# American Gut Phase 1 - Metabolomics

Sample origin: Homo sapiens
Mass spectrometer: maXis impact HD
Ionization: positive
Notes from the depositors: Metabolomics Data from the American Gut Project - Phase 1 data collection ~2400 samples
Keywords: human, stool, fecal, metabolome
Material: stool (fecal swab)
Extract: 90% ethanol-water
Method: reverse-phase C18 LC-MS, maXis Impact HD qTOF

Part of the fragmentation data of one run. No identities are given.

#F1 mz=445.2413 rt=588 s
low (below 15%): m/z 121.106 275.130 291.205 320.949 332.286 354.134 399.216 400.240 439.875 443.400
mid (15-50%): m/z 443.295 443.333
high (above 50% of base peak): m/z 445.240

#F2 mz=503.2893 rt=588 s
mid (15-50%): m/z 211.050 211.096 216.925 226.942 256.263 271.131 297.026 343.173 353.220 399.238 415.226 457.281 485.799 500.579 501.173 501.226 501.259 501.415
high (above 50% of base peak): m/z 107.967 501.307 501.372

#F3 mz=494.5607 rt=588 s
low (below 15%): m/z 98.981 124.898 188.042 222.973 242.283 243.303 270.322 279.890 294.805 328.994 353.169 378.359 425.828 435.240 435.349 438.200 450.880 456.669 489.811 491.311 492.870
high (above 50% of base peak): m/z 494.567

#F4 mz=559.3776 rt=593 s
low (below 15%): m/z 89.060 135.005 203.118 307.905 321.000 323.240 354.899 372.268 395.193 437.270 457.283 469.301 503.288 515.323 515.975 541.412 556.997 557.395 557.450 557.872
mid (15-50%): m/z 87.045
high (above 50% of base peak): m/z 559.376

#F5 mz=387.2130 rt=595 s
low (below 15%): m/z 238.906 248.062 283.182 283.262 383.466 384.995 385.169
mid (15-50%): m/z 187.110 283.123 339.212 339.342
high (above 50% of base peak): m/z 341.187 385.258

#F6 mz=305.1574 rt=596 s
low (below 15%): m/z 109.105 196.082 249.822 303.101 303.146
high (above 50% of base peak): m/z 305.157

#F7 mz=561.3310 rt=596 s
low (below 15%): m/z 85.063 140.049 145.172 162.903 249.180 282.273 283.286 295.117 310.312 437.173 481.561 481.658 495.220 497.739 513.381 515.321 558.376 558.440 558.780
high (above 50% of base peak): m/z 559.382 559.517 561.323

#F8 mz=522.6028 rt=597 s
low (below 15%): m/z 141.163 172.035 193.205 206.897 219.198 246.859 350.831 354.975 358.238 359.194 406.127 410.289 442.797 479.313 483.015 493.323 507.427 518.725 520.145 520.581 520.637
high (above 50% of base peak): m/z 522.601

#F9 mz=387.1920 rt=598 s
low (below 15%): m/z 371.223
mid (15-50%): m/z 185.036 216.924 220.750 225.111 258.848 295.194 304.976 317.204 319.001 341.175 341.190 342.187 343.190 371.196
high (above 50% of base peak): m/z 385.291

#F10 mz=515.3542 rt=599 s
low (below 15%): m/z 90.976 98.916 140.903 172.892 230.972 325.865 328.985 350.184 377.987 427.270 440.847 456.152 467.349 469.299 471.289 471.336 479.334 496.852 512.498 513.320 513.404
high (above 50% of base peak): m/z 515.359

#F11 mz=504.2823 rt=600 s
low (below 15%): m/z 80.943 107.961 141.062 250.878 316.978 346.991 352.800 368.968 378.127 382.961 457.141 483.804 498.860 502.348
mid (15-50%): m/z 135.001 181.120 282.288 284.319 336.230 457.272 501.404
high (above 50% of base peak): m/z 504.289

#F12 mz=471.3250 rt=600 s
low (below 15%): m/z 95.086 147.118 187.031 226.962 267.083 283.176 315.274 369.052 402.966 409.991 412.008 444.032 468.419 468.447 468.970 469.168 469.232 469.272 469.352 469.529
mid (15-50%): m/z 468.537
high (above 50% of base peak): m/z 471.327

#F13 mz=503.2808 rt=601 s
low (below 15%): m/z 180.104 213.803 219.062 269.076 307.248 336.981 357.198 437.193 447.013 457.271 461.009 473.575 498.451 499.366 501.322 501.375 501.695
high (above 50% of base peak): m/z 503.284

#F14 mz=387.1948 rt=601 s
low (below 15%): m/z 80.950 184.881 252.879 255.224 263.245 280.121 304.986 318.989 324.324 339.349 341.203 342.207 343.194 364.181 385.218 385.304
mid (15-50%): m/z 385.250
high (above 50% of base peak): m/z 387.195

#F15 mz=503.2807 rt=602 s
low (below 15%): m/z 135.001 144.977 162.013 178.992 204.980 239.914 268.960 305.270 335.206 359.215 390.045 399.232 407.076 411.251 412.277 437.191 457.280 486.257
mid (15-50%): m/z 501.346
high (above 50% of base peak): m/z 503.283

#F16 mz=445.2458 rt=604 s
low (below 15%): m/z 107.970 128.951 161.129 187.029 246.082 276.949 285.846 311.302 312.965 345.377 353.233 354.237 362.188 399.241 421.016 443.035 443.429
mid (15-50%): m/z 443.298 443.334
high (above 50% of base peak): m/z 445.240

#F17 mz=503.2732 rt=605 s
mid (15-50%): m/z 82.943 118.086 132.984 216.920 226.943 227.085 240.911 337.006 339.152 341.184 342.188 347.290 353.226 387.202 399.244 418.009 436.979 458.301
high (above 50% of base peak): m/z 203.137 457.282 501.310 501.370

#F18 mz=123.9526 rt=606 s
high (above 50% of base peak): m/z 105.961 122.090

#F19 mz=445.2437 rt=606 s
low (below 15%): m/z 82.943 107.971 124.932 153.166 161.021 225.045 274.274 340.851 341.197 378.981 400.231 401.247 401.998 407.006 443.215 443.290
mid (15-50%): m/z 399.234 443.347
high (above 50% of base peak): m/z 445.242

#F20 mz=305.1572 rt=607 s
low (below 15%): m/z 122.098 238.126 242.279
mid (15-50%): m/z 303.145
high (above 50% of base peak): m/z 305.157

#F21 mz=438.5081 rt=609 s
low (below 15%): m/z 80.946 87.046 89.060 90.978 175.033 181.121 186.218 243.281 261.948 311.012 319.180 320.181 394.317 394.974 396.957 417.654 419.396 435.190
mid (15-50%): m/z 98.983
high (above 50% of base peak): m/z 438.505

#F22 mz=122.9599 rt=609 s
high (above 50% of base peak): m/z 80.939 98.932 108.861

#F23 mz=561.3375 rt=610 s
low (below 15%): m/z 184.886 209.127 242.281 247.157 282.278 327.327 404.954 415.224 421.974 423.286 444.799 457.269 496.970 515.307 516.325 520.258 521.752 536.335 558.362 558.438
mid (15-50%): m/z 559.518
high (above 50% of base peak): m/z 559.382

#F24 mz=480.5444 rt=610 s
low (below 15%): m/z 85.098 124.934 133.086 157.046 176.063 195.092 219.910 226.949 242.928 245.116 270.879 283.167 311.139 316.969 367.809 369.198 390.810 399.176 436.349 438.975 443.059
high (above 50% of base peak): m/z 480.549

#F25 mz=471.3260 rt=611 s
low (below 15%): m/z 162.021 175.071 226.943 233.095 236.977 240.230 285.148 410.967 433.016 468.421 468.540 469.295 469.414 469.537
high (above 50% of base peak): m/z 471.330

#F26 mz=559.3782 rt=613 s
low (below 15%): m/z 87.044 124.093 127.070 168.038 173.132 184.887 227.124 248.908 254.989 277.059 303.154 308.374 322.968 421.293 457.279 515.318 516.325 519.291 556.381 556.469 557.522
high (above 50% of base peak): m/z 559.377

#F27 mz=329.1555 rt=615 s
low (below 15%): m/z 90.977 110.097 142.148 158.958 162.984 235.173 237.185 283.150 284.172 293.204 327.177 327.212 327.249 327.372
high (above 50% of base peak): m/z 329.157

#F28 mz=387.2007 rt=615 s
low (below 15%): m/z 80.948 82.944 89.058 135.001 180.042 255.004 260.735 261.106 275.090 277.062 280.258 283.166 304.994 319.003 339.342 341.197 342.197 371.225 385.203 385.287
mid (15-50%): m/z 385.253
high (above 50% of base peak): m/z 387.199

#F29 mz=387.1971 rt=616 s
low (below 15%): m/z 90.975 96.006 218.862 247.087 254.977 283.152 295.183 318.091 341.167 348.970 359.218 370.226 382.707 385.226 385.257 385.291
mid (15-50%): m/z 341.197
high (above 50% of base peak): m/z 387.198

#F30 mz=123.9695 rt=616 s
high (above 50% of base peak): m/z 84.039 92.929 110.944

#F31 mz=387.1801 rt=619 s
low (below 15%): m/z 134.092 139.074 190.896 218.918 219.062 283.153 319.228 329.168 342.204 344.291 368.386 371.284
mid (15-50%): m/z 252.992
high (above 50% of base peak): m/z 341.197 385.254 385.292

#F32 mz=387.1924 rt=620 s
low (below 15%): m/z 158.961 197.080 201.849 230.236 242.906 244.936 252.043 319.216 341.199 342.090
mid (15-50%): m/z 183.974 216.928 284.151
high (above 50% of base peak): m/z 385.261

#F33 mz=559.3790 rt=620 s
low (below 15%): m/z 87.044 90.975 205.005 208.069 216.914 221.078 297.201 322.970 330.841 363.165 476.988 490.988 518.987 519.256 537.363 550.624 556.204 556.369 557.369 557.425
mid (15-50%): m/z 515.320
high (above 50% of base peak): m/z 559.378

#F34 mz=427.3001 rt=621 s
low (below 15%): m/z 90.973 127.069 128.914 226.952 258.959 281.142 307.198 324.903 349.313 360.208 381.213 381.287 425.253 425.366
high (above 50% of base peak): m/z 427.299

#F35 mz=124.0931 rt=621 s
mid (15-50%): m/z 121.965
high (above 50% of base peak): m/z 82.938 83.057 100.944 105.954

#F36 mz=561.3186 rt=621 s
low (below 15%): m/z 183.062 184.886 283.293 308.236 310.315 353.170 354.986 387.232 457.281 493.221 515.180 516.325 518.936 519.263 521.266 558.428 559.429 559.587
mid (15-50%): m/z 515.322 559.515
high (above 50% of base peak): m/z 559.376 561.322

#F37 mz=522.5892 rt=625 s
mid (15-50%): m/z 318.999 464.303 480.325 485.824 519.479
high (above 50% of base peak): m/z 90.975 115.076 158.957 202.049 208.966 354.079 379.341 386.984 387.382 405.265 421.940 456.919 479.331 481.323 508.883 519.316 520.635

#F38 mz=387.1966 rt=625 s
low (below 15%): m/z 80.944 119.087 295.172 304.977 305.079 318.997 339.258 342.196 344.224 377.122 385.025
mid (15-50%): m/z 385.257 385.290
high (above 50% of base peak): m/z 387.197

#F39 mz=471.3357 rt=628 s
mid (15-50%): m/z 191.175 344.113 386.925 406.328 424.406 465.918 469.282 469.339 469.423 469.547
high (above 50% of base peak): m/z 329.114 329.817 440.750 468.413 468.548 469.001 469.231

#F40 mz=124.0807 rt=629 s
mid (15-50%): m/z 82.936 83.056 121.960
high (above 50% of base peak): m/z 105.962
